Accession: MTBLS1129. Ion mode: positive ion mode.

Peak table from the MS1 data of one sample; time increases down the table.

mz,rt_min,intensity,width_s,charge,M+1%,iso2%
338.340,7.30,3.2e3,16,-,-,-
111.091,7.30,2.7e3,8,-,-,-
340.392,7.31,1.2e4,3,-,-,-
629.547,7.31,3.8e3,8,-,-,-
166.106,7.31,3.5e3,3,-,-,-
382.439,7.31,5.2e3,3,1,28,-
504.343,7.31,4.2e3,2,1,32,-
515.349,7.31,3.1e3,5,-,-,-
514.322,7.32,6.7e3,4,-,-,-
423.774,7.32,3.6e3,4,2,71,-
465.242,7.32,3.0e3,3,-,-,-
575.499,7.32,2.7e3,3,-,-,-
626.395,7.32,2.6e3,11,-,-,-
709.495,7.32,4.0e3,15,-,-,-
471.330,7.32,3.4e3,9,-,-,-
393.234,7.32,2.7e3,2,-,-,-
355.284,7.33,1.3e4,4,1,28,-
439.236,7.33,1.2e4,3,1,27,-
319.191,7.33,5.8e3,3,1,20,-
437.194,7.33,4.6e3,6,-,-,-
423.265,7.33,3.6e3,5,-,-,-
189.129,7.33,3.5e3,2,2,40,-
319.196,7.33,5.2e3,4,-,-,-
744.579,7.33,4.9e3,3,-,-,-
538.345,7.33,4.4e3,20,-,-,-
383.199,7.33,3.6e3,4,-,-,-
236.070,7.33,2.7e3,8,-,-,-
811.593,7.34,4.2e3,3,-,-,-
201.975,7.34,3.1e3,59,-,-,-
91.008,7.34,2.7e3,60,-,-,-
427.296,7.35,6.0e3,3,-,-,-
362.235,7.35,3.5e3,2,-,-,-
732.551,7.35,3.5e3,15,-,-,-
746.595,7.35,4.0e3,14,-,-,-
348.284,7.35,2.8e3,4,-,-,-
534.389,7.35,2.7e3,5,-,-,-
182.961,7.36,4.4e3,37,-,-,-
423.768,7.36,4.3e3,17,-,-,-
399.259,7.36,3.3e3,41,-,-,-
311.254,7.36,3.2e3,6,-,-,-
407.275,7.36,3.1e3,3,-,-,-
326.306,7.36,9.3e3,5,-,-,-
142.980,7.36,7.2e3,11,-,-,-
702.538,7.36,3.3e3,4,-,-,-
762.601,7.37,5.3e3,6,-,-,-
867.530,7.37,2.8e3,2,-,-,-
337.103,7.38,4.1e3,21,-,-,-
732.560,7.38,3.2e3,6,-,-,-
163.096,7.38,2.8e3,6,-,-,-
658.512,7.38,4.0e3,3,1,38,-
362.240,7.38,3.4e3,8,-,-,-
604.433,7.38,2.6e3,4,1,38,-
410.762,7.39,9.8e3,41,2,48,-
261.130,7.39,6.0e3,4,-,-,-
604.537,7.39,3.4e3,41,-,-,-
575.507,7.39,3.1e3,9,-,-,-
578.518,7.39,2.9e3,12,-,-,-
305.246,7.39,2.7e3,2,-,-,-
472.366,7.40,5.0e3,10,-,-,-
601.521,7.40,3.2e3,12,-,-,-
461.284,7.40,3.1e3,5,-,-,-
218.148,7.40,2.7e3,4,-,-,-
478.328,7.40,1.2e4,25,1,24,-
504.345,7.40,5.0e3,15,-,-,-
736.419,7.40,4.9e3,3,1,38,-
751.393,7.40,2.6e3,2,-,-,-
735.419,7.41,1.4e4,3,1,37,14
614.481,7.41,4.9e3,4,1,42,-
496.337,7.41,3.5e3,3,-,-,-
762.591,7.41,6.5e3,5,-,-,-
559.385,7.42,2.8e3,26,-,-,-
501.352,7.42,2.7e3,4,-,-,-
866.516,7.42,2.6e3,8,-,-,-
730.531,7.42,4.0e3,8,-,-,-
570.456,7.43,5.0e3,4,1,29,-
133.062,7.43,4.8e3,127,-,-,-
236.070,7.43,2.8e3,2,-,-,-
546.485,7.43,1.0e4,25,-,-,-
744.593,7.43,6.1e3,7,-,-,-
308.191,7.43,4.8e3,3,-,-,-
326.165,7.43,4.1e3,3,-,-,-
163.097,7.43,3.2e3,5,-,-,-
752.525,7.44,5.6e3,4,-,-,-
369.187,7.44,5.2e3,4,-,-,-
326.159,7.44,4.0e3,3,-,-,-
471.335,7.44,3.8e3,6,-,-,-
515.358,7.44,3.5e3,8,-,-,-
218.148,7.44,3.2e3,4,-,-,-
514.325,7.44,2.9e3,5,-,-,-
813.685,7.44,3.1e3,18,-,-,-
396.454,7.45,5.6e3,3,-,-,-
526.430,7.45,5.4e3,4,1,29,-
354.286,7.45,4.9e3,18,-,-,-
732.548,7.45,4.0e3,6,-,-,-
515.352,7.45,3.4e3,4,-,-,-
626.391,7.45,2.8e3,5,-,-,-
625.519,7.45,2.6e3,27,-,-,-
460.270,7.46,3.4e3,14,-,-,-
465.235,7.46,3.3e3,10,-,-,-
768.572,7.46,3.1e3,2,-,-,-
